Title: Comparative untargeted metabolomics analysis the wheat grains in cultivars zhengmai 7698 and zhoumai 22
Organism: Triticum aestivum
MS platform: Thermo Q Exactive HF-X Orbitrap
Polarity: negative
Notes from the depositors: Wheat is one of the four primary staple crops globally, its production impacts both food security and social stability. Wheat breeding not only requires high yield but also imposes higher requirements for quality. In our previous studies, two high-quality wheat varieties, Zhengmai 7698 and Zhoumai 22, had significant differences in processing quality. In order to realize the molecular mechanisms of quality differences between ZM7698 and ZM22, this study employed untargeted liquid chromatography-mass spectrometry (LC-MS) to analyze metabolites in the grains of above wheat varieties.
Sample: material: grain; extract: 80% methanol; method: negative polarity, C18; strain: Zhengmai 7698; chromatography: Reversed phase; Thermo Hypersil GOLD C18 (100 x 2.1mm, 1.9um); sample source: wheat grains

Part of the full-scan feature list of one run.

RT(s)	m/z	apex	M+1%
360	369.0356	4.2e6	-
360	335.0136	4.1e6	-
360	265.0104	3.8e6	-
360	397.0302	3.5e6	-
360	463.0220	3.4e6	-
360	243.0055	3.2e6	-
360	341.1095	2.8e6	-
360	223.0280	2.2e6	-
360	251.0925	2.1e6	-
360	349.0289	2.1e6	-
360	237.0149	1.9e6	-
360	293.0227	1.9e6	-
360	505.0326	1.7e6	-
360	322.9777	1.6e6	-
360	383.0509	1.5e6	-
361	248.9955	6.9e6	-
361	324.9921	5.6e6	-
361	260.9964	5.0e6	-
361	267.0062	4.6e6	-
361	293.0036	3.5e6	-
361	281.1760	3.3e6	-
361	253.0101	3.1e6	-
361	401.0418	2.6e6	-
361	297.0165	2.5e6	-
361	455.0358	1.7e6	-
361	394.8909	1.4e6	-
361	245.0205	1.3e6	-
361	207.0506	1.3e6	-
361	345.2284	7.8e6	21
361	223.0949	3.2e6	-
361	251.0112	2.7e6	-
361	236.0960	2.0e6	-
361	299.0924	1.9e6	-
361	231.1601	1.4e6	-
361	541.0137	1.3e6	-
362	201.1128	7.3e6	-
362	386.9896	3.1e6	-
362	377.0232	2.7e6	-
362	249.0152	2.7e6	-
362	437.1819	2.7e6	-
362	659.3272	2.5e6	-
362	352.9860	2.5e6	-
362	615.3368	2.4e6	-
362	303.2178	2.4e6	-
362	413.2168	2.0e6	-
362	379.0394	1.7e6	-
362	407.0333	1.6e6	-
362	271.1091	1.5e6	-
362	262.9947	5.9e6	-
362	240.9902	5.3e6	-
362	326.9888	5.0e6	-
362	294.9822	4.7e6	-
362	591.3394	4.2e6	-
362	487.3281	3.9e6	-
362	485.3125	2.0e6	-
363	329.0671	7.2e6	-
363	545.3337	6.8e6	30
363	329.1009	6.1e6	-
363	311.0132	3.6e6	-
363	193.0502	1.5e6	-
364	317.1033	3.6e6	-
364	559.3128	2.9e6	-
364	372.2476	2.8e6	-
364	309.0164	2.7e6	-
364	439.2318	2.6e6	-
364	275.0131	2.4e6	-
364	269.0217	2.3e6	-
364	325.1084	2.2e6	-
364	284.9812	1.9e6	-
364	527.0348	1.9e6	-
364	301.1083	1.8e6	-
364	185.1177	1.6e6	-
364	735.3817	1.6e6	-
364	465.2345	1.2e6	-
365	505.3390	7.3e6	27
365	358.9949	7.0e6	-
365	391.0015	6.4e6	-
365	371.0145	6.2e6	-
365	387.0265	6.1e6	-
365	401.0050	6.1e6	-
365	252.9904	5.6e6	-
365	303.0071	4.7e6	-
365	327.0071	3.7e6	-
365	347.0136	3.4e6	-
365	367.0199	3.3e6	-
365	261.0156	2.9e6	-
365	691.3914	1.7e6	-
365	367.0393	1.6e6	-
365	307.1917	1.2e6	-
365	221.5594	1.2e6	-
365	339.1814	7.7e6	19
365	551.3444	6.6e6	31
365	283.0011	5.7e6	-
365	299.0564	5.2e6	-
365	159.1019	2.5e6	-
365	306.9824	2.2e6	-
365	486.2714	1.9e6	-
365	323.1501	1.8e6	-
365	359.0330	1.4e6	-
366	329.0037	5.2e6	-
366	339.0871	4.4e6	-
366	689.3764	3.8e6	-
366	383.0776	2.6e6	-
366	228.1604	2.6e6	-
366	175.1122	2.1e6	-
366	211.0183	2.1e6	-
366	523.0219	1.7e6	-
366	411.0457	1.6e6	-
366	443.0522	1.5e6	-
367	549.3285	2.8e6	-
367	361.1297	2.5e6	-
367	239.0904	2.2e6	-
367	259.1916	1.5e6	-
367	289.0277	1.3e6	-
367	419.0328	4.4e6	-
367	393.1900	3.7e6	-
367	733.3664	3.4e6	-
367	369.2284	2.3e6	-
367	473.0442	1.5e6	-
368	423.0079	6.2e6	-
368	171.1019	4.9e6	-
368	213.1129	3.9e6	-
368	270.9815	3.2e6	-
368	429.0367	2.9e6	-
368	235.0950	2.7e6	-
368	376.9859	2.6e6	-
368	341.0222	2.1e6	-
368	649.3815	2.1e6	-
368	327.0254	2.0e6	-
368	391.1740	2.0e6	-
368	509.0442	1.5e6	-
368	405.0170	7.1e6	-
368	317.0045	5.2e6	-
368	295.0009	4.7e6	-
368	323.1865	4.7e6	-
368	403.0208	4.2e6	-
368	288.9914	3.9e6	-
368	343.0195	3.2e6	-
368	295.0195	2.2e6	-
368	169.1226	1.8e6	-
368	401.2548	1.5e6	-
368	265.1442	1.5e6	-
369	290.9877	3.5e6	-
369	277.1058	2.7e6	-
370	281.0031	5.9e6	-
370	209.1179	5.1e6	-
370	397.0929	4.2e6	-
370	465.0179	4.7e6	-
370	292.9856	3.7e6	-
370	301.0285	1.7e6	-
370	453.0368	1.5e6	-
371	320.9978	6.2e6	-
371	312.9733	6.2e6	-
371	246.9811	5.6e6	-
371	389.0051	5.1e6	-
371	302.9876	4.8e6	-
371	299.0140	4.1e6	-
371	307.0185	3.2e6	-
371	399.0262	2.9e6	-
371	425.0244	2.4e6	-
371	211.1336	7.6e6	-
371	437.0234	5.6e6	-
371	266.9865	5.0e6	-
371	361.0106	4.7e6	-
371	287.0124	4.7e6	-
371	344.9979	4.6e6	-
371	385.0108	4.2e6	-
371	647.3656	3.9e6	37
371	279.1214	3.8e6	-
371	435.0272	3.2e6	-
371	379.0202	3.1e6	-
371	481.0122	3.0e6	-
371	411.0269	2.0e6	-
371	339.0250	2.0e6	-
371	281.0232	1.8e6	-
371	209.0817	1.8e6	-
371	207.1024	1.5e6	-
372	286.9944	5.6e6	-
372	278.9876	5.6e6	-
372	229.0091	4.9e6	-
372	353.0043	4.8e6	-
372	421.0115	4.7e6	-
372	299.0264	4.0e6	-
372	365.0045	4.0e6	-
372	418.9958	3.8e6	-
372	312.9918	3.8e6	-
372	348.9922	3.2e6	-
372	408.9922	3.2e6	-
372	423.2969	2.1e6	-
372	589.3227	2.0e6	-
372	557.0250	1.7e6	-
373	377.2912	5.3e6	-
373	310.9948	3.2e6	-
373	823.3989	1.6e6	-
373	321.1709	1.3e6	-
373	322.9776	1.3e6	-
373	251.0925	2.6e6	-
373	433.0473	2.3e6	-
373	349.1999	2.0e6	-
373	539.0343	1.7e6	-
373	541.0110	1.2e6	-
374	395.2054	8.4e6	20
374	356.9985	7.5e6	-
374	345.2284	5.8e6	-
374	334.9955	4.4e6	-
374	316.9860	4.1e6	-
374	395.0140	3.7e6	-
374	367.0825	3.4e6	-
374	451.0392	3.3e6	-
374	463.1935	2.3e6	-
374	367.2107	2.2e6	-
374	375.0266	2.2e6	-
374	431.2294	2.1e6	-
374	381.0352	1.8e6	-
374	305.0031	6.7e6	-
374	237.1107	5.8e6	-
374	455.0142	5.7e6	-
374	433.0114	5.4e6	-
374	280.9853	5.3e6	-
374	339.0875	4.8e6	-
374	379.0012	4.8e6	-
374	346.9945	4.5e6	-
374	325.0094	4.4e6	-
374	556.2337	4.3e6	-
374	338.9886	4.1e6	-
374	447.0275	3.9e6	-
374	282.9814	3.4e6	-
374	393.0176	3.3e6	-
374	319.0185	3.2e6	-
374	459.0089	2.9e6	-
374	372.9916	2.9e6	-
374	236.9791	2.7e6	-
374	342.9828	2.5e6	-
374	461.0433	2.1e6	-
374	434.9898	2.1e6	-
374	578.2153	1.8e6	-
374	423.0275	1.8e6	-
374	449.0432	1.8e6	-
374	509.2361	1.7e6	-
374	559.0414	1.4e6	-
375	374.9891	4.5e6	-
375	441.2474	4.3e6	-
375	382.9954	3.4e6	-
375	384.9927	3.1e6	-
375	360.9920	2.7e6	-
375	475.0212	2.7e6	-
375	409.0301	2.0e6	-
375	361.0291	1.7e6	-
375	415.2348	1.5e6	-
375	413.2196	1.4e6	-
375	503.0341	1.3e6	-
375	416.9991	3.5e6	-
375	221.0817	2.7e6	-
375	549.0383	1.4e6	-
376	497.0245	3.6e6	-
376	449.2760	2.8e6	-
376	157.0861	2.7e6	-
376	404.2737	2.3e6	-
376	447.2604	2.2e6	-
376	225.0742	2.0e6	-
376	515.2863	1.8e6	-
376	693.4079	1.6e6	-
376	409.1870	1.4e6	-
376	317.9514	1.4e6	-
376	375.1792	1.2e6	-
377	359.2808	3.6e6	-
377	345.0164	3.5e6	-
377	467.0337	2.4e6	-
377	389.0233	2.0e6	-
377	507.0278	1.9e6	-
377	441.0364	1.8e6	-
377	373.0290	1.3e6	-
377	378.9832	1.2e6	-
377	435.9578	5.2e6	-
377	357.0164	3.1e6	-
377	199.1335	2.7e6	-
377	467.2243	1.9e6	-
377	344.9795	1.7e6	-
377	207.0506	1.4e6	-
378	399.2367	7.4e6	21
378	571.3108	6.0e6	30
378	639.2983	1.7e6	-
378	169.0862	5.9e6	-
378	258.9814	3.2e6	-
378	237.0744	2.5e6	-
378	125.0961	2.1e6	-
379	403.0014	3.8e6	-
379	377.0046	3.7e6	-
379	385.2235	2.4e6	-
379	281.1759	2.3e6	-
379	310.1639	1.9e6	-
379	436.9864	1.8e6	-
379	475.0393	1.3e6	-
380	569.2949	6.2e6	32
380	183.1384	5.0e6	-
380	337.0099	4.7e6	-
380	445.0114	3.3e6	-
380	443.0149	2.9e6	-
380	458.9893	2.1e6	-
380	637.2827	1.9e6	-
380	264.1583	1.8e6	-
380	465.0530	1.4e6	-
380	470.9887	1.3e6	-
380	404.9804	1.2e6	-
380	227.1287	8.1e6	-
380	249.1108	5.5e6	-
380	321.1709	4.0e6	-
380	453.0179	3.7e6	-
380	425.0808	3.2e6	-
380	493.0678	2.3e6	-
380	351.0259	1.7e6	-
380	317.0984	1.6e6	-
380	523.0402	1.4e6	-
380	391.2710	1.1e6	-
381	311.0881	6.4e6	-
381	369.0170	2.6e6	-
381	447.0627	2.2e6	-
381	379.0758	2.1e6	-
381	326.2057	1.6e6	-
381	357.0935	6.8e6	-
381	314.9879	4.9e6	-
381	274.9763	4.1e6	-
381	430.9957	2.9e6	-
381	180.9886	1.8e6	-
382	363.0074	4.3e6	-
382	370.9949	3.9e6	-
382	359.0137	3.4e6	-
382	428.9988	2.9e6	-
382	515.0513	2.2e6	-
382	491.0340	2.2e6	-
382	351.2158	2.2e6	-
382	583.0423	2.1e6	-
382	233.1157	1.9e6	-
382	483.0278	1.7e6	-
382	413.0422	1.3e6	-
382	322.9941	5.0e6	-
382	439.0018	4.2e6	-
382	473.0046	3.9e6	-
382	413.0049	3.8e6	-
382	406.9955	3.7e6	-
382	387.0077	3.6e6	-
382	407.0139	3.4e6	-
382	467.0141	3.4e6	-
382	505.0114	3.3e6	-
382	419.0139	3.0e6	-
382	429.0176	3.0e6	-
382	340.9851	3.0e6	-
382	362.9889	2.8e6	-
382	461.0056	2.7e6	-
382	396.9921	2.6e6	-
382	479.0147	2.6e6	-
382	569.0249	2.5e6	-
382	431.0328	2.4e6	-
382	391.0208	2.4e6	-
382	500.9996	2.3e6	-
382	328.9861	2.2e6	-
382	420.9924	2.2e6	-
382	493.0308	2.1e6	-
382	517.0309	2.1e6	-
382	478.9961	2.0e6	-
382	457.0307	1.9e6	-
382	499.0406	1.9e6	-
382	533.1961	1.9e6	-
382	471.0272	1.9e6	-
382	545.0055	1.7e6	-
382	473.0430	1.4e6	-
382	396.2086	1.2e6	-
382	414.9827	1.1e6	-
383	373.1634	5.6e6	-
383	435.0077	4.5e6	-
383	331.0011	4.5e6	-
383	451.0021	4.3e6	-
383	469.0298	4.2e6	-
383	519.0269	3.8e6	-
383	380.9983	3.8e6	-
383	411.0082	3.8e6	-
383	483.0086	3.8e6	-
383	515.0149	3.7e6	-
383	313.2751	3.7e6	-
383	343.0006	3.7e6	-
383	465.2085	3.3e6	-
383	350.9890	3.3e6	-
383	449.0237	3.2e6	-
383	501.0364	3.2e6	-
383	479.0338	3.1e6	-
383	447.0082	3.1e6	-
383	392.9985	3.1e6	-
383	485.0245	3.0e6	-
383	477.0178	2.9e6	-
383	503.0152	2.9e6	-
383	529.0308	2.9e6	-
383	404.9985	2.6e6	-
383	443.1669	2.5e6	-
383	533.0433	2.4e6	-
383	485.0049	2.4e6	-
383	523.0021	2.4e6	-
383	493.2401	2.4e6	-
383	466.9961	2.3e6	-
383	442.9957	2.3e6	-
383	461.0244	2.2e6	-
